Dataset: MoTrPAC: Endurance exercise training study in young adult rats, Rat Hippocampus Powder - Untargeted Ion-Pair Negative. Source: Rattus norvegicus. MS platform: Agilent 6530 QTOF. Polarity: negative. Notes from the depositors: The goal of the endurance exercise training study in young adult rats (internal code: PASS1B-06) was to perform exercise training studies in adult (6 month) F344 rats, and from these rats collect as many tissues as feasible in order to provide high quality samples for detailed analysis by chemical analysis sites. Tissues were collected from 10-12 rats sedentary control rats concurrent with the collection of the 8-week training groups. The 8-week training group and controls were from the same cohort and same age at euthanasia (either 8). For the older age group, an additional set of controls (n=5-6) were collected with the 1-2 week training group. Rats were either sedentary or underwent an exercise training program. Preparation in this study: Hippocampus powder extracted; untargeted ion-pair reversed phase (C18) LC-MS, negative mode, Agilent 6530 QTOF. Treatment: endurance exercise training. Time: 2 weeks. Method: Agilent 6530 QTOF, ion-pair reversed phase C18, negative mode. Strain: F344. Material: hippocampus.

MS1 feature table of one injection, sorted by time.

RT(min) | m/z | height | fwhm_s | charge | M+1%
10.53 | 695.282 | 3.0e3 | 6 | - | -
10.53 | 731.072 | 1.9e3 | 7 | 1 | 30
10.53 | 653.233 | 1.5e3 | 5 | - | -
10.55 | 874.150 | 2.5e3 | 6 | 1 | 44
10.55 | 1013.061 | 2.4e3 | 5 | - | -
10.55 | 830.190 | 2.3e3 | 6 | - | -
10.55 | 798.237 | 2.1e3 | 5 | 1 | 48
10.55 | 1081.381 | 2.1e3 | 5 | 1 | 48
10.55 | 1035.041 | 1.6e3 | 5 | - | -
10.55 | 876.104 | 1.3e3 | 8 | - | -
10.55 | 959.130 | 1.2e3 | 5 | - | -
10.56 | 61.989 | 4.8e3 | 9 | - | -
10.56 | 569.026 | 3.6e3 | 7 | 1 | 23
10.56 | 795.260 | 3.3e3 | 6 | 1 | 60
10.56 | 654.004 | 2.6e3 | 6 | 1 | 23
10.56 | 515.089 | 2.2e3 | 8 | 1 | 28
10.56 | 937.150 | 2.1e3 | 6 | - | -
10.56 | 600.065 | 1.7e3 | 6 | - | -
10.56 | 588.033 | 1.7e3 | 5 | - | -
10.56 | 512.115 | 1.5e3 | 8 | - | -
10.56 | 1044.110 | 1.2e3 | 5 | - | -
10.56 | 673.144 | 1.2e3 | 6 | - | -
10.58 | 509.140 | 3.7e3 | 7 | 1 | 37
10.58 | 738.980 | 1.5e3 | 7 | - | -
10.58 | 591.144 | 1.2e3 | 8 | - | -
10.58 | 594.116 | 1.2e3 | 6 | - | -
10.58 | 877.264 | 1.2e3 | 6 | - | -
10.60 | 1108.040 | 1.3e3 | 5 | - | -
10.60 | 347.150 | 1.2e3 | 7 | - | -
10.61 | 792.945 | 1.6e3 | 6 | - | -
10.63 | 622.991 | 3.5e3 | 7 | 1 | 37
10.63 | 707.972 | 2.3e3 | 8 | - | -
10.63 | 685.989 | 1.8e3 | 6 | - | -
10.63 | 634.928 | 1.2e3 | 12 | - | -
10.65 | 521.983 | 4.2e3 | 13 | 1 | 19
10.65 | 708.123 | 2.9e3 | 6 | - | -
10.65 | 793.104 | 1.3e3 | 7 | - | -
10.65 | 877.924 | 1.3e3 | 6 | - | -
10.65 | 962.901 | 1.2e3 | 4 | - | -
10.66 | 847.133 | 2.1e3 | 11 | 1 | 31
10.66 | 686.035 | 1.7e3 | 8 | - | -
10.66 | 707.967 | 1.7e3 | 8 | - | -
10.66 | 543.965 | 1.5e3 | 13 | - | -
10.68 | 665.155 | 2.0e3 | 9 | 1 | 66
10.68 | 847.140 | 2.0e3 | 8 | 1 | 32
10.68 | 533.175 | 1.4e3 | 8 | - | -
10.70 | 771.070 | 1.5e3 | 7 | - | -
10.71 | 1013.191 | 4.6e3 | 7 | 1 | 44
10.71 | 1035.172 | 2.8e3 | 5 | 1 | 33
10.71 | 828.114 | 2.4e3 | 7 | 1 | 47
10.71 | 869.123 | 2.3e3 | 8 | 1 | 37
10.73 | 891.107 | 2.8e3 | 8 | 1 | 48
10.73 | 910.115 | 1.5e3 | 5 | - | -
10.73 | 976.088 | 1.3e3 | 8 | 1 | 79
10.73 | 463.112 | 1.1e3 | 8 | - | -
10.78 | 621.037 | 3.2e3 | 7 | 1 | 19
10.78 | 482.962 | 1.7e3 | 12 | - | -
10.78 | 1127.201 | 1.5e3 | 5 | - | -
10.80 | 751.043 | 1.2e3 | 6 | - | -
10.80 | 364.028 | 1.2e3 | 4 | - | -
10.81 | 707.079 | 3.8e3 | 6 | 1 | 40
10.81 | 1006.165 | 3.8e3 | 5 | 1 | 30
10.81 | 638.031 | 3.2e3 | 7 | 1 | 20
10.81 | 1028.148 | 3.0e3 | 5 | 1 | 40
10.81 | 1050.128 | 1.9e3 | 4 | 1 | 46
10.81 | 1072.112 | 1.8e3 | 4 | - | -
10.81 | 427.022 | 1.3e3 | 11 | - | -
10.81 | 882.980 | 1.0e3 | 6 | - | -
10.83 | 302.052 | 4.1e3 | 6 | - | -
10.83 | 1192.090 | 3.9e3 | 6 | 1 | 40
10.83 | 342.044 | 2.3e3 | 8 | - | -
10.83 | 432.126 | 2.3e3 | 5 | - | -
10.83 | 419.987 | 1.7e3 | 7 | 1 | 33
10.83 | 827.055 | 1.4e3 | 7 | - | -
10.83 | 1170.107 | 1.2e3 | 6 | 1 | 25
10.83 | 865.029 | 1.2e3 | 9 | - | -
10.85 | 893.004 | 4.7e3 | 7 | 1 | 27
10.85 | 755.076 | 2.1e3 | 8 | - | -
10.85 | 776.110 | 1.4e3 | 9 | - | -
10.85 | 879.972 | 1.1e3 | 7 | - | -
10.86 | 914.987 | 1.5e3 | 9 | - | -
10.86 | 558.900 | 1.5e3 | 11 | - | -
10.86 | 908.970 | 1.2e3 | 4 | - | -
10.86 | 590.955 | 1.1e3 | 11 | - | -
10.88 | 603.956 | 1.9e3 | 7 | - | -
10.88 | 1050.944 | 1.5e3 | 7 | 1 | 43
10.88 | 621.923 | 1.4e3 | 10 | - | -
10.90 | 766.065 | 4.7e3 | 6 | 1 | 25
10.90 | 612.947 | 4.5e3 | 8 | 1 | 19
10.90 | 1078.929 | 3.6e3 | 7 | 1 | 33
10.90 | 549.952 | 2.7e3 | 9 | - | -
10.90 | 587.980 | 1.5e3 | 9 | 1 | 33
10.90 | 1065.896 | 1.5e3 | 8 | 1 | 51
10.90 | 804.884 | 1.4e3 | 17 | - | -
10.90 | 631.954 | 1.0e3 | 4 | - | -
10.91 | 739.203 | 1.5e3 | 10 | 1 | 50
10.91 | 625.944 | 1.1e3 | 11 | - | -
10.93 | 1100.909 | 1.5e3 | 6 | 1 | 41
10.93 | 1152.207 | 1.5e3 | 7 | 1 | 52
10.93 | 697.922 | 1.0e3 | 8 | - | -
